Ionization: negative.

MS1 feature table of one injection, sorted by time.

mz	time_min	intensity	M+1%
861.621	17.66	4.6e1	-
164.834	17.66	2.5e1	-
879.657	17.66	2.0e1	-
170.832	17.66	4.0e1	-
168.840	17.66	2.4e1	-
914.685	17.67	4.6e1	-
805.628	17.67	4.3e1	-
1023.749	17.67	3.9e1	-
875.684	17.67	3.5e1	-
601.455	17.67	2.2e1	-
172.832	17.68	3.2e1	-
940.670	17.68	2.9e1	-
709.562	17.69	2.8e1	-
934.675	17.69	2.7e1	-
881.641	17.70	5.5e1	59
803.570	17.70	4.9e1	-
117.923	17.70	4.6e1	-
860.625	17.70	4.0e1	-
643.439	17.70	3.8e1	-
681.507	17.70	3.7e1	-
199.806	17.71	5.7e1	-
890.689	17.71	5.1e1	-
1022.737	17.71	4.7e1	-
861.615	17.71	4.6e1	-
897.656	17.71	4.3e1	-
132.900	17.71	2.9e1	-
844.607	17.71	2.8e1	-
907.670	17.71	2.7e1	-
221.805	17.71	2.7e1	-
1133.780	17.71	2.4e1	-
910.682	17.71	2.4e1	-
957.724	17.72	4.3e1	-
765.613	17.72	3.9e1	-
958.716	17.72	3.6e1	-
717.529	17.72	3.0e1	-
799.598	17.72	4.7e1	-
939.667	17.72	3.4e1	-
1061.728	17.72	2.7e1	-
1105.775	17.72	2.6e1	-
816.582	17.72	2.5e1	-
895.679	17.72	1.7e1	-
778.612	17.72	1.2e1	-
199.848	17.73	4.9e1	-
960.676	17.73	4.3e1	-
437.338	17.73	4.2e1	-
847.651	17.73	3.3e1	-
170.836	17.73	3.0e1	-
846.624	17.74	4.2e1	-
945.687	17.75	5.7e1	-
1021.743	17.75	5.5e1	-
293.180	17.75	2.4e1	-
1049.757	17.76	5.8e1	-
911.678	17.76	5.1e1	-
977.677	17.76	3.6e1	-
277.148	17.76	2.1e1	-
713.188	17.76	1.6e1	-
905.689	17.77	5.4e1	-
919.675	17.77	4.8e1	-
787.586	17.77	3.5e1	-
806.625	17.77	3.3e1	-
922.656	17.77	2.4e1	-
682.515	17.77	2.3e1	-
200.855	17.77	5.8e1	-
466.345	17.77	4.7e1	-
797.592	17.77	4.1e1	-
137.891	17.77	3.8e1	-
925.233	17.77	1.8e1	-
813.610	17.78	2.4e1	-
103.915	17.83	4.2e1	-
118.898	17.86	2.7e1	-
290.712	17.88	4.3e1	-
395.610	17.88	3.5e1	-
171.838	17.88	2.3e1	-
386.658	17.88	2.6e1	-
258.795	17.89	1.8e1	-
206.823	17.90	3.6e1	-
308.760	17.90	2.6e1	-
344.869	17.90	1.4e1	-
129.869	17.91	3.3e1	-
130.878	17.91	2.2e1	-
234.768	17.91	1.6e1	-
144.875	17.91	1.5e1	-
242.803	17.92	2.9e1	-
289.795	17.93	3.9e1	-
180.858	17.93	3.3e1	-
245.807	17.93	2.9e1	-
178.865	17.94	3.3e1	-
140.869	17.94	2.2e1	-
661.576	17.94	1.3e1	-
134.873	17.94	5.8e1	-
208.834	17.94	4.2e1	-
693.579	17.94	2.8e1	-
244.799	17.94	2.8e1	-
209.832	17.94	2.4e1	-
728.581	17.94	2.3e1	-
188.881	17.94	1.3e1	-
207.833	17.95	4.7e1	-
135.901	17.95	3.3e1	-
255.835	17.95	2.9e1	-
141.872	17.95	2.1e1	-
679.584	17.95	2.1e1	-
483.689	17.95	1.7e1	-
621.637	17.95	1.6e1	-
145.930	17.96	3.5e1	-
103.919	17.96	3.5e1	-
100.915	17.96	2.3e1	-
677.595	17.96	1.9e1	-
439.708	17.96	1.7e1	-
767.568	17.96	1.6e1	-
798.502	17.96	1.5e1	-
1041.347	17.96	1.5e1	-
253.837	17.97	5.2e1	-
381.749	17.97	1.5e1	-
107.906	17.97	1.2e1	-
252.831	17.98	3.4e1	-
736.575	17.98	1.6e1	-
472.738	17.98	1.6e1	-
605.669	17.98	1.5e1	-
163.843	17.99	3.9e1	-
566.692	17.99	3.1e1	-
494.711	17.99	2.3e1	-
683.634	17.99	1.9e1	-
215.869	17.99	1.9e1	-
508.713	17.99	1.7e1	-
377.784	17.99	1.6e1	-
352.851	17.99	4.2e1	-
515.682	17.99	2.8e1	-
182.895	17.99	2.7e1	-
521.692	17.99	2.5e1	-
289.794	17.99	2.4e1	-
180.855	17.99	2.3e1	-
129.881	17.99	2.2e1	-
138.906	17.99	2.2e1	-
354.753	17.99	1.7e1	-
757.555	17.99	1.6e1	-
101.941	17.99	1.2e1	-
215.863	17.99	1.1e1	-
537.706	18.00	2.6e1	-
336.861	18.00	2.6e1	-
480.716	18.00	2.5e1	-
593.659	18.00	1.3e1	-
379.785	18.01	3.1e1	-
135.905	18.01	3.0e1	-
539.710	18.01	1.9e1	-
297.826	18.02	4.2e1	-
305.859	18.02	2.0e1	-
319.798	18.02	1.7e1	-
253.841	18.03	4.6e1	-
421.801	18.03	1.3e1	-
420.776	18.04	2.9e1	-
759.552	18.04	2.4e1	-
127.876	18.04	2.1e1	-
344.794	18.04	9.1e0	-
364.792	18.05	2.9e1	-
650.645	18.05	2.3e1	-
410.767	18.05	2.2e1	-
188.890	18.05	1.5e1	-
535.714	18.05	1.8e1	-
424.776	18.06	3.6e1	-
435.729	18.06	2.7e1	-
291.805	18.06	1.4e1	-
132.867	18.06	1.1e1	-
599.624	18.07	1.4e1	-
479.724	18.07	1.1e1	-
334.798	18.08	3.2e1	-
424.785	18.08	2.6e1	-
418.778	18.08	1.2e1	-
711.586	18.08	9.5e0	-
362.795	18.09	1.9e1	-
706.609	18.09	1.1e1	-
116.930	18.10	2.1e1	-
376.791	18.10	1.6e1	-
786.533	18.10	1.3e1	-
264.868	18.10	1.0e1	-
103.921	18.10	2.3e1	-
578.676	18.10	1.8e1	-
607.650	18.11	1.3e1	-
660.601	18.11	7.1e0	-
218.867	18.12	4.5e1	-
186.881	18.12	1.6e1	-
642.631	18.13	2.2e1	-
613.690	18.13	1.7e1	-
716.657	18.13	1.5e1	-
611.661	18.13	1.5e1	-
290.803	18.14	1.7e1	-
628.621	18.14	1.1e1	-
753.606	18.14	5.1e0	-
469.782	18.15	3.2e1	-
346.795	18.15	1.2e1	-
615.729	18.15	1.1e1	-
358.812	18.16	1.1e1	-
150.917	18.16	9.1e0	-
491.709	18.16	6.1e0	-
379.784	18.16	1.8e1	-
126.880	18.16	1.5e1	-
595.631	18.16	4.1e0	-
541.702	18.17	2.2e1	-
130.890	18.17	1.5e1	-
342.807	18.17	1.0e1	-
584.688	18.17	9.3e0	-
